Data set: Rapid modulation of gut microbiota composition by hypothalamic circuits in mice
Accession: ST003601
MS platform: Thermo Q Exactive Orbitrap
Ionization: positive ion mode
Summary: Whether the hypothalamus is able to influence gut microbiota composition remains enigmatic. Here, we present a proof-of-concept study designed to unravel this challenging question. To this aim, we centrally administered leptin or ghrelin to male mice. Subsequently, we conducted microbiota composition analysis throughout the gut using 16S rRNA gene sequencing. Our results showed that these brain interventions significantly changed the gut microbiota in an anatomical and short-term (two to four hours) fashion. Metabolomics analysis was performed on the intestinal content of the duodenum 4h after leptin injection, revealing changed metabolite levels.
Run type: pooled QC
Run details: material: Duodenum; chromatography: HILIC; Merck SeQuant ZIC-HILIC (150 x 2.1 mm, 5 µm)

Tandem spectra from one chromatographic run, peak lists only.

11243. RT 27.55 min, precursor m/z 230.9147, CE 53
ProductMz height
===================
50.3602   38
55.6384   44
66.4682   49
67.6351   51
74.7657   53
79.6291   45
92.0041   100
118.1810  53
151.2700  50
180.6963  62

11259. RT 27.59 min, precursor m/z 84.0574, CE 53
ProductMz height
===================
51.0606   88
56.0501   94
69.8846   100

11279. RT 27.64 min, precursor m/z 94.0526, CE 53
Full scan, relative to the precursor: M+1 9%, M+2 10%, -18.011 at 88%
ProductMz height
===================
52.0186   100
53.0263   47
67.0418   35
94.0527   70

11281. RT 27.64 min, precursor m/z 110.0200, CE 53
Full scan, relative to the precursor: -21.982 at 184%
ProductMz height
===================
55.0461   83
70.0778   96
100.8880  100

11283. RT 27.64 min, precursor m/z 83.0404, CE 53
ProductMz height
===================
54.5040   69
59.2082   71
62.4955   100
64.7043   68
70.3007   76

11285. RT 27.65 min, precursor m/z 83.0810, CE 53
ProductMz height
===================
56.0498   21
70.9497   22
74.0602   27
74.0967   100

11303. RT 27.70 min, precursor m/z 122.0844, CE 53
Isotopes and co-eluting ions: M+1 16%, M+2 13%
ProductMz height
===================
64.9967   5
75.0757   100
80.9482   6
92.0014   8
122.0847  15

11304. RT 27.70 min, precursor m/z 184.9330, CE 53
ProductMz height
===================
51.6309   64
59.6999   66
59.8800   75
63.2899   82
74.6549   85
86.6966   77
86.7161   100
111.4453  91
140.0968  78
145.7692  89

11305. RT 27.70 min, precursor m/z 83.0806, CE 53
ProductMz height
===================
53.0335   77
59.9516   100
63.9943   85
74.9141   85

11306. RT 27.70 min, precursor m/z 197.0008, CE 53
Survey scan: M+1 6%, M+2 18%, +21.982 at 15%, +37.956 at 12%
ProductMz height
===================
55.4355   74
59.4261   71
61.0970   70
61.3445   65
87.8326   79
90.0979   81
106.1729  92
114.4198  78
147.7873  100

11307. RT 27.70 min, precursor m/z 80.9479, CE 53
ProductMz height
===================
53.9979   42
54.0342   100

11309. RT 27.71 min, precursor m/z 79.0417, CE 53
ProductMz height
===================
52.0186   100
63.9980   12
66.0342   5
68.5795   4
68.9722   4
71.1463   5
79.0417   12

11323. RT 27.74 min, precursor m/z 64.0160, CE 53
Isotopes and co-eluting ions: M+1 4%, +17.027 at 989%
ProductMz height
===================
60.6594   47
64.0185   100

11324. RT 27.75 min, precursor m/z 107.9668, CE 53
ProductMz height
===================
58.6451   68
67.0418   100
96.7797   84
103.1217  83
103.2390  92

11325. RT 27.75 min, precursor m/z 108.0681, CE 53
ProductMz height
===================
50.5226   85
52.2448   87
66.7088   89
82.7245   100
86.6161   100

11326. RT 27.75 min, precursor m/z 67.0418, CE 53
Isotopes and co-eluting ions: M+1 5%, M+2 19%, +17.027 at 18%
ProductMz height
===================
51.1970   99
51.2983   92
51.7687   100

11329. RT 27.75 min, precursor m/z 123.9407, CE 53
ProductMz height
===================
56.0112   29
59.0680   48
77.0912   100
77.8938   34
92.0037   39

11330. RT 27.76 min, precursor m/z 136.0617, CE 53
ProductMz height
===================
91.0540   30
119.0353  45
136.0612  100

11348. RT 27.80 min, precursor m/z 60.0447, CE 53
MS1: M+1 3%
ProductMz height
===================
60.0447   48
60.0811   100

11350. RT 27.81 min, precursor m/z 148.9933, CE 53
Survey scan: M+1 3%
ProductMz height
===================
65.5462   52
76.5977   45
92.0032   100
112.1619  55
116.5231  53
126.6266  55

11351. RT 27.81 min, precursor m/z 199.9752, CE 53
ProductMz height
===================
83.0657   60
89.9470   51
92.0038   100
117.1484  59

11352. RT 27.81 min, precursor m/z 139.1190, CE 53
ProductMz height
===================
52.9620   20
83.9567   20
92.1103   100
93.0446   33
121.0396  29

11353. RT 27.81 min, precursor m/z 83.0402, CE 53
ProductMz height
===================
50.4248   82
57.3616   92
57.6708   77
67.9373   100
68.4741   86

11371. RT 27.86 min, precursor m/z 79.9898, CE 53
ProductMz height
===================
59.7283   99
60.2713   100

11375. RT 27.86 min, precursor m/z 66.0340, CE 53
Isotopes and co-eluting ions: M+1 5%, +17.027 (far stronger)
ProductMz height
===================
66.0341   100

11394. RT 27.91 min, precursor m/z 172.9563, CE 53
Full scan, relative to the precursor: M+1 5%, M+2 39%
ProductMz height
===================
69.0700   7
86.0965   100
92.0021   2
132.1021  26

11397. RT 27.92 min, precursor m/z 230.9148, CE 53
ProductMz height
===================
85.8693   45
91.9996   64
92.0046   100
95.0681   66
172.0525  53

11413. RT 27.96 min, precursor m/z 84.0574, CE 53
ProductMz height
===================
56.0499   100
56.9183   65
69.9692   74

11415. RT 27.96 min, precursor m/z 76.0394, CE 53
ProductMz height
===================
51.1926   30
56.8000   26
58.0655   100
58.9771   24
71.3385   25

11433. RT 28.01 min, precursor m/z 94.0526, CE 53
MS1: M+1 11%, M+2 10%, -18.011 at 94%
ProductMz height
===================
52.0186   100
54.4947   41
69.4956   42
72.4111   54
94.0527   78
